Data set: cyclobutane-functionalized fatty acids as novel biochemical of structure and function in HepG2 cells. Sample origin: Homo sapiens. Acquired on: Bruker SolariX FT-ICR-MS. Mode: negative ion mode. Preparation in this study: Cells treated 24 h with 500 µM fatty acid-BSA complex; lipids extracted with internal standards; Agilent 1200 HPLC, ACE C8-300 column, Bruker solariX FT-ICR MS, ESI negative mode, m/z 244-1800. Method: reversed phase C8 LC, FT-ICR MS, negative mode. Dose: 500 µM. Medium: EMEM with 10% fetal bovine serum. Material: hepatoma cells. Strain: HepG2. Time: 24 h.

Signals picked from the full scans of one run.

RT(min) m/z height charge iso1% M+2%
30.44 814.540 1.6e5 - - -
30.47 771.555 7.3e5 - - -
30.47 955.768 1.6e5 1 59 -
30.62 768.537 1.5e5 - - -
30.72 883.603 1.4e5 - - -
30.93 1024.786 1.5e5 - - -
31.20 774.510 1.7e5 1 71 -
31.90 748.552 1.8e5 - - -
31.92 854.569 2.1e5 - - -
31.92 814.540 1.6e5 - - -
31.99 882.598 1.9e5 - - -
32.28 750.512 2.7e5 - - -
32.41 814.540 1.4e5 - - -
32.52 882.598 1.8e5 1 62 -
32.86 854.569 1.7e5 - - -
32.97 793.516 1.4e5 1 74 -
33.33 774.511 1.6e5 1 59 -
33.36 778.532 2.0e5 - - -
33.46 794.552 1.5e5 - - -
33.54 776.526 1.2e6 - - -
33.75 857.652 1.4e5 - - -
34.40 847.560 1.5e5 - - -
34.55 854.569 1.7e5 - - -
34.58 671.068 1.5e5 - - -
34.78 750.568 1.6e5 - - -
34.81 856.584 7.4e5 - - -
34.81 777.529 5.6e5 - - -
34.82 847.559 1.5e5 - - -
35.00 858.589 1.6e5 - - -
35.36 751.515 1.5e5 - - -
35.67 748.552 1.4e5 - - -
35.96 858.602 1.7e5 - - -
36.33 671.068 1.6e5 - - -
36.41 857.588 4.4e5 - - -
36.46 858.602 1.4e5 - - -
36.48 806.572 1.4e5 - - -
36.51 857.652 1.4e5 - - -
36.58 847.559 1.7e5 - - -
36.76 830.550 1.5e5 - - -
37.00 858.589 1.7e5 - - -
37.06 768.537 1.5e5 - - -
37.26 854.569 1.9e5 - - -
37.36 898.554 1.4e5 - - -
37.41 806.572 1.4e5 - - -
37.73 882.599 1.7e5 - - -
37.73 671.068 1.5e5 - - -
37.97 768.536 1.4e5 - - -
37.99 747.549 1.6e5 - - -
38.08 803.544 3.8e5 - - -
38.26 1421.884 1.9e5 - - -
38.36 671.068 1.8e5 - - -
38.66 768.537 1.4e5 - - -
38.69 1395.873 1.5e5 - - -
38.79 1396.873 1.7e5 - - -
38.79 854.569 1.5e5 - - -
38.90 806.571 1.6e5 - - -
38.99 857.652 1.5e5 - - -
39.14 1369.859 1.6e5 - - -
39.18 1395.872 1.9e5 - - -
39.33 1370.863 1.5e5 - - -
39.50 671.069 1.4e5 - - -
39.68 854.569 1.6e5 - - -
39.71 827.084 1.4e5 - - -
39.72 830.550 1.5e5 - - -
40.43 847.560 1.6e5 - - -
40.56 1450.918 1.5e5 - - -
40.65 854.569 1.4e5 - - -
40.70 747.549 1.6e5 - - -
40.94 1425.906 1.6e5 - - -
41.14 1450.917 2.1e5 - - -
41.20 832.576 2.5e5 - - -
41.38 1424.902 2.9e5 - - -
41.50 830.550 1.5e5 - - -
41.52 1399.894 1.7e5 - - -
41.62 1397.887 3.6e5 - - -
41.68 1423.900 3.1e5 - - -
41.74 1398.890 3.2e5 - - -
41.80 671.068 1.7e5 - - -
41.94 827.083 1.5e5 - - -
42.28 1372.878 2.0e5 - - -
42.40 671.068 1.4e5 - - -
42.59 1371.876 2.8e5 - - -
42.76 847.559 1.5e5 - - -
42.97 1398.891 2.4e5 - - -
43.04 844.510 1.4e5 - - -
43.16 830.550 1.5e5 - - -
43.31 1371.875 1.9e5 - - -
43.58 671.068 1.6e5 - - -
43.82 827.084 1.5e5 - - -
43.91 857.653 1.7e5 - - -
44.33 844.510 1.5e5 - - -
44.42 882.599 1.5e5 - - -
44.43 1451.930 2.7e5 - - -
44.49 1427.920 2.2e5 - - -
44.52 1452.934 2.1e5 - - -
44.75 847.560 1.4e5 - - -
44.91 827.083 1.7e5 - - -
44.93 1426.917 3.2e5 - - -
45.27 1425.915 4.3e5 - - -
45.59 1452.934 1.4e5 - - -
